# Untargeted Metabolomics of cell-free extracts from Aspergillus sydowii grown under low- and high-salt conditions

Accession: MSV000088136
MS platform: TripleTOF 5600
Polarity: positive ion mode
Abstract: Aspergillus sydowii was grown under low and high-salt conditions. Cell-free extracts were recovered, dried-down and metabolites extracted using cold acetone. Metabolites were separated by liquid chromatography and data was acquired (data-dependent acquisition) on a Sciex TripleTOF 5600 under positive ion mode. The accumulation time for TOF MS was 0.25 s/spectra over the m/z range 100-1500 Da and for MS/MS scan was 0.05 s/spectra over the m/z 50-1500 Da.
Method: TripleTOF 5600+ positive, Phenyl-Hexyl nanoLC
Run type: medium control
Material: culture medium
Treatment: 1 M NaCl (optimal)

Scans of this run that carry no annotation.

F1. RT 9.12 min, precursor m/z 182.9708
+++ above 20% of base peak: 141.9592 136.9310 | ++ 5-20%: 182.9701 165.0965 155.0760 155.0644 155.0466 154.0357 141.9354 137.9656 136.9668 127.0322 127.0168 118.9203 109.0252 105.0443 105.0339 98.9866 97.9691 80.9938 | + below 5%: 163.0406 137.0560 137.0180

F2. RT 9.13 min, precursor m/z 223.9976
+++ above 20% of base peak: 208.0312 183.0530 177.9574 136.9306 | ++ 5-20%: 188.0083 183.0387 182.9694 181.0370 150.0294 132.0020 131.0042 | + below 5%: 182.9566 154.9379 138.9753

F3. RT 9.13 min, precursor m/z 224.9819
+++ above 20% of base peak: 224.9846 136.9317 | ++ 5-20%: 209.0347 179.0653 178.9933 154.9416 123.0037 118.9206

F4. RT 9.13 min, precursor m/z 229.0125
+++ above 20% of base peak: 183.0482 182.9691 171.1127 136.9314 | ++ 5-20%: 201.0580 200.9845 187.9892 182.9791 171.0457 159.9535 141.9601 140.9708 140.9231 118.9177 116.0697 | + below 5%: 211.1189 182.9990 154.9416

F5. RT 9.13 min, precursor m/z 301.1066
+++ above 20% of base peak: 255.0688 | ++ 5-20%: 285.0547 283.0471 282.8965 273.0708 255.1318 255.0324 194.9780 136.9363 127.0088 | + below 5%: 285.0365 212.9786 209.0604

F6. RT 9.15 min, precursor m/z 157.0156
+++ above 20% of base peak: 157.0176 100.9996 98.9771 | ++ 5-20%: 139.1151 129.0289 121.1002 97.0994 83.0851 69.0733 | + below 5%: 129.0036

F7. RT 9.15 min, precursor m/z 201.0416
+++ above 20% of base peak: 182.9708 173.1308 155.1075 155.0692 143.0042 136.9318 | ++ 5-20%: 201.0395 183.1264 183.1075 181.0455 155.9809 142.9940 142.9842 138.9761 129.0544 128.9891 101.0593 86.0955 84.9650 84.9598 60.0503 | + below 5%: 131.9867

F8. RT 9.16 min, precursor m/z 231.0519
+++ above 20% of base peak: 173.0125 84.9616 72.0846 | ++ 5-20%: 191.0155 189.9921 188.9929 184.8795 160.9573 143.0039 140.9884

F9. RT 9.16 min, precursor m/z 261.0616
+++ above 20% of base peak: 197.0928 173.0123 | ++ 5-20%: 219.8970 215.0262 191.0186 174.0099 157.0440 84.9610 | + below 5%: 215.0597 203.0625 173.1528 145.0461

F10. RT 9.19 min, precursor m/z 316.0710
+++ above 20% of base peak: 298.0913 272.0734 271.0389 270.0612 243.0409 213.9659 208.0384 | ++ 5-20%: 298.0768 289.0510 282.0470 275.0864 275.0384 274.9888 271.0157 270.0919 269.9842 229.0373 228.0119 227.0457 227.0215 226.0049 225.0352 224.0699 224.0557 223.0613 213.9752 198.0335 168.9139

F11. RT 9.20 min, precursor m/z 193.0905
+++ above 20% of base peak: 177.9876 175.1470 175.0407 147.9759 147.0518 147.0267 146.9940 146.9743 145.9597 137.0958 135.1198 129.0455 119.0843 118.9467 93.0708 91.0560 | ++ 5-20%: 175.0939 175.0771 151.9557 151.9078 135.1002 134.0870 78.9977

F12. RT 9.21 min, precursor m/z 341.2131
+++ above 20% of base peak: 171.1124 | ++ 5-20%: 323.0969 323.0653 295.1389 295.0587 295.0199 256.1056 253.0516 253.0383 249.0415 248.9125 229.0497 224.9834 194.9799 178.9680 157.0839 136.9310 | + below 5%: 323.2416 295.0378 294.9593 278.1053 270.0287 265.0465 261.1334 253.0161 229.0080 220.9748

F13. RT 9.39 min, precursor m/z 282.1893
+++ above 20% of base peak: 282.1877 266.0117 265.1070 264.1442 264.0777 249.9856 241.0718 240.9531 236.0278 235.9970 235.9394 194.1016 193.9375 189.9980 159.9823 152.0293 | ++ 5-20%: 264.1247 236.9690 228.1161 192.0298 156.9842 149.0235 131.9486

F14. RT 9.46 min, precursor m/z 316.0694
+++ above 20% of base peak: 275.0374 271.0371 270.0637 270.0320 213.9670 | ++ 5-20%: 298.1004 297.9177 289.0453 289.0321 282.0488 273.9994 272.0923 272.0697 270.1097 243.0400 241.0107 229.0153 227.9970 227.0473 227.0035 226.9790 224.0698 223.0619 199.0502 198.9840 185.9779 169.9790 136.0560

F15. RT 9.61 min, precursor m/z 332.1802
+++ above 20% of base peak: 332.1840 329.1936 313.1803 295.0833 285.9958 278.1482 272.0874 269.1395 258.0989 256.0487 255.1485 240.0915 240.0157 232.1213 214.1267 197.9423 155.9498 70.0661 | ++ 5-20%: 286.0733 286.0146 274.0187 271.0329 247.0734 244.2385 235.9881 192.0896 187.1074 127.0901

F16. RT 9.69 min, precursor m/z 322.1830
+++ above 20% of base peak: 322.1857 234.0188 188.9849 188.0141 160.9888 158.9733 | ++ 5-20%: 304.1701 304.1461 281.0312 276.1827 276.0791 234.0546 218.9919 192.0094 190.0280 189.9933 175.9769 160.9530 | + below 5%: 277.1212 230.1376 146.9751 131.9451 116.9664

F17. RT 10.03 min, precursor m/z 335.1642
+++ above 20% of base peak: 319.2057 319.1933 313.1609 309.1601 301.1476 289.0610 268.1284 262.1259 247.1091 207.0676 189.0917 70.0675 | ++ 5-20%: 329.1405 317.0201 294.0317 289.0269 288.9696 268.1466 266.1088 256.1335 247.1980 244.1275 226.1200 163.0611 155.0820 149.0420 133.0523 98.9844

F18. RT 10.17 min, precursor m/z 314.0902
+++ above 20% of base peak: 314.0947 296.0765 136.0618 | ++ 5-20%: 164.0555 97.0324 | + below 5%: 296.1063 278.0593 250.1025 248.0701 225.0455 209.9686 208.0364 179.0372 178.0645 171.1525 143.0153

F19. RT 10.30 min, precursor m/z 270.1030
+++ above 20% of base peak: 253.1287 235.1189 207.1230 | ++ 5-20%: 239.1537 133.0858 131.0717 103.0402 | + below 5%: 224.0625

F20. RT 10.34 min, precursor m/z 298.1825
+++ above 20% of base peak: 282.0518 253.1307 136.0623 | ++ 5-20%: 235.1135 | + below 5%: 281.0521 266.0266

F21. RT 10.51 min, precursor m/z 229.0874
+++ above 20% of base peak: 229.0905 201.0601 187.9864 183.0980 183.0478 182.9590 181.0336 141.9571 | ++ 5-20%: 211.1195 211.0987 211.0688 199.0501 184.8625 183.0235 183.0032 173.1345 171.0468 169.0920 165.0969 159.9536 159.1457 153.0012 151.0385 142.9783 141.1284 141.0985 138.9885 129.0582

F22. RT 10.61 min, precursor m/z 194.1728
+++ above 20% of base peak: 194.1750 177.1042 158.0027 152.9691 148.0760 135.0912 134.0591 | ++ 5-20%: 177.1184 176.1231 176.0838 176.0613 175.9808 175.9216 170.9119 165.8996 164.0644 159.0883 159.0759 152.9002 152.0791 152.0651 150.0446 150.0157 149.1146 149.0676 148.0362 147.9720 147.9561

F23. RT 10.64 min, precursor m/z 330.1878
+++ above 20% of base peak: 330.1924 130.0864 | ++ 5-20%: 284.0070 241.9866 237.9249 186.1474 123.1156 | + below 5%: 312.1622 289.0525 283.9768 283.9626 272.2751 272.2667 271.2602 243.0406 239.9713 223.9602 210.9354 205.0929 202.1049 197.9742 188.0098 187.1445 165.8967 158.9733 147.9519 90.0576 70.0681

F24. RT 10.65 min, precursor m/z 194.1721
+++ above 20% of base peak: 194.1709 159.0867 136.0374 | ++ 5-20%: 175.9222 158.0001

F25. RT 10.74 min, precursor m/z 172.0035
+++ above 20% of base peak: 153.9954 | ++ 5-20%: 141.9588 130.9642 | + below 5%: 125.9881

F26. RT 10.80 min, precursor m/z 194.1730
+++ above 20% of base peak: 194.1698 180.9166 159.0826 153.1405 152.9109 152.0665 | ++ 5-20%: 135.0918 135.0377

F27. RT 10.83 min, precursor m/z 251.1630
+++ above 20% of base peak: 233.1348 205.0982 149.0247 139.0376 | ++ 5-20%: 234.0131 233.1915 233.0685 232.9586 223.1651 209.9524 206.1112 205.0447 205.0283 195.1050 193.1382 177.1021 177.0542 163.0758 162.9799 162.9627 159.0405 158.9988 147.0560 121.0302 120.0835 | + below 5%: 176.9874

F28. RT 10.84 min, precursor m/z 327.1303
+++ above 20% of base peak: 201.1027 | ++ 5-20%: 286.0548 281.0915 269.0777 | + below 5%: 281.0540

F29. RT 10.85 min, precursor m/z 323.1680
+++ above 20% of base peak: 323.1721 | ++ 5-20%: 305.1538 305.1012 277.0674 265.1000 235.1732 235.0135 155.0769 131.0676 111.0428 89.0616 | + below 5%: 302.1947 282.0761 279.1532 277.1202 261.1356 243.1230 235.2068 235.1257 189.9903 189.0184 188.9908 187.0907 173.0811 149.0813 133.0857 131.9577 125.0666

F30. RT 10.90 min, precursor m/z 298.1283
+++ above 20% of base peak: 298.1314 283.1097 | ++ 5-20%: 282.0515 | + below 5%: 296.1227 281.1068 200.1341 183.0593 128.1091

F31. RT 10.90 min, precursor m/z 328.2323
+++ above 20% of base peak: 328.2290 283.1758 | ++ 5-20%: 177.1128 133.0878 | + below 5%: 239.0380

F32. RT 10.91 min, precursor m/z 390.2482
+++ above 20% of base peak: 390.2524 290.1596 | ++ 5-20%: 372.1322 357.0717 357.0560 284.0866 284.0531 282.0535 250.1319 | + below 5%: 373.0992 373.0891 372.1517 355.0802 344.0944 303.0456 302.0591 300.0175 299.0615 268.9881 259.0133 257.0518 241.0508 227.9784 223.0599 208.0404 186.1357 185.1364 168.0694

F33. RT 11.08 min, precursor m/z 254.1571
+++ above 20% of base peak: 254.1592 163.0611 145.0499 | ++ 5-20%: 127.0376 85.0286

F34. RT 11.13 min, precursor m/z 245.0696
+++ above 20% of base peak: 181.0963 86.0984 | ++ 5-20%: 227.1413 204.0416 204.0090 203.0566 199.1778 183.0502 182.0730 160.0196 158.0050 157.1211 157.0925 157.0350 153.0614 139.1120 | + below 5%: 227.0826 186.9883 185.1282 132.1015

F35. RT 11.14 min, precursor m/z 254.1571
+++ above 20% of base peak: 163.0586 145.0482 | ++ 5-20%: 127.0421 | + below 5%: 237.1369

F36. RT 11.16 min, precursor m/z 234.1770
+++ above 20% of base peak: 193.1407 188.9836 188.0132 158.9726 | ++ 5-20%: 234.1787 217.1091 202.1071 192.9791 192.0099 160.9893 160.9511 146.9753 131.9510 116.9649 | + below 5%: 175.9752 132.9657 117.9730

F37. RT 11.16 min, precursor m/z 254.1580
+++ above 20% of base peak: 163.0598 145.0503 | ++ 5-20%: 237.1371 180.0939 85.0292

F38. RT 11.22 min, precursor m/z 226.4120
+++ above 20% of base peak: 210.0237 185.1324 185.1219 183.0740 169.0578 143.9601 141.0052 98.9740 | ++ 5-20%: 208.1478

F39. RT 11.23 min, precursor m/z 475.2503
+++ above 20% of base peak: 249.1213 | ++ 5-20%: 475.2520 362.1880

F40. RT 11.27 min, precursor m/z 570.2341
+++ above 20% of base peak: 552.2155 506.1825 450.1223 326.0572 | ++ 5-20%: 524.1945 463.1347 344.0631 269.9966 | + below 5%: 327.0653

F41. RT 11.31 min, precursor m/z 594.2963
+++ above 20% of base peak: 509.1908 507.1842 327.0663 283.0590 227.1397 | ++ 5-20%: 548.1907 502.1844 368.1678 368.0832 281.0444 267.0282 228.1431 | + below 5%: 576.2072 525.2029 510.1982 489.1728 367.6654 367.0930 350.0857 322.0629

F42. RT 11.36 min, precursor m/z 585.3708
+++ above 20% of base peak: 585.3751 491.2188 359.1810 | ++ 5-20%: 473.2118 359.6836 265.0866 227.1389 | + below 5%: 509.2275 492.2160 485.3638 474.2103 467.3641 402.2136 385.2833 302.1962 284.1891 246.1126 228.1441 202.1066 102.0942

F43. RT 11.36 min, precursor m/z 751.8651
+++ above 20% of base peak: 751.8602 658.3007 586.2875 585.7843 526.1942 513.2852 506.1880 495.2461 485.2722 | ++ 5-20%: 683.3408 671.3083 670.8561 670.8296 666.8240 659.2814 648.7984 639.7789 621.7683 602.8781 576.7837 513.2653 446.2296 446.2113 343.1883 272.1356 254.1135 156.0789 143.1172

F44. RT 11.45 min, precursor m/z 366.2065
+++ above 20% of base peak: 366.2027 348.2320 348.1069 325.0654 143.1163 120.0865 86.0992 | ++ 5-20%: 325.0883 325.0526 279.0616 277.9731 260.1000 244.1644 227.1464 215.1538 177.0968 171.1102 | + below 5%: 301.1957 245.1535

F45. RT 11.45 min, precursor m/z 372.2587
+++ above 20% of base peak: 356.0726 327.2048 326.0565 267.9990 | ++ 5-20%: 326.0901 266.9993 133.0855 73.0483 | + below 5%: 340.0413 269.9812 177.1140

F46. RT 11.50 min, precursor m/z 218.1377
+++ above 20% of base peak: 218.1409 200.1731 200.0335 175.1222 174.0849 174.0559 130.1301 125.9851 123.1174 120.0823 112.1209 111.1150 78.0569 | ++ 5-20%: 200.0983 190.1023 183.1073 174.0072 172.9912 162.1118 158.9668 156.0717 156.0529 129.1259 128.0546 90.0635 89.0619 70.0760 57.0730

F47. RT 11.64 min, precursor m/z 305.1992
+++ above 20% of base peak: 305.2031 302.2003 293.6940 271.8417 265.1588 247.1341 246.1344 228.1246 202.1107 193.1340 189.0728 143.0949 | ++ 5-20%: 303.2227 303.1920 259.2416 251.1841 245.1542 243.1390 227.1475 223.8223 203.1441 203.1104 170.0807 162.0857 145.0594 123.1157 99.0424 81.0678

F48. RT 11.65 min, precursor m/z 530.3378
+++ above 20% of base peak: 530.3412 454.3339 453.3524 439.3199 421.3067 170.1543 | ++ 5-20%: 512.2274 467.3689 467.3484 454.3706 451.3139 451.2917 426.3058 385.2564 302.1973 286.1681 184.1719 183.1670 138.1255 | + below 5%: 467.3294 453.3136 426.3325 302.2119 257.1944 168.1341 142.1198

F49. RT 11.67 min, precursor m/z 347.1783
+++ above 20% of base peak: 347.1827 270.1783 102.0915 | ++ 5-20%: 270.1621 202.1039 189.1299 189.1178 188.1402 | + below 5%: 200.1201

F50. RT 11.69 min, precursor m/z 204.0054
+++ above 20% of base peak: 204.0087 158.9727 158.1189 145.9652 | ++ 5-20%: 188.9815 187.0944 186.1169 162.9610 158.0385 158.0034 157.9714 130.9863 129.9693 114.9845 102.9495 86.0960 | + below 5%: 169.0883 130.9443

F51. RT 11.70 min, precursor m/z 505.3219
+++ above 20% of base peak: 467.3503 | ++ 5-20%: 505.3234 470.2661 469.3638 469.3465 166.1626 | + below 5%: 281.0474
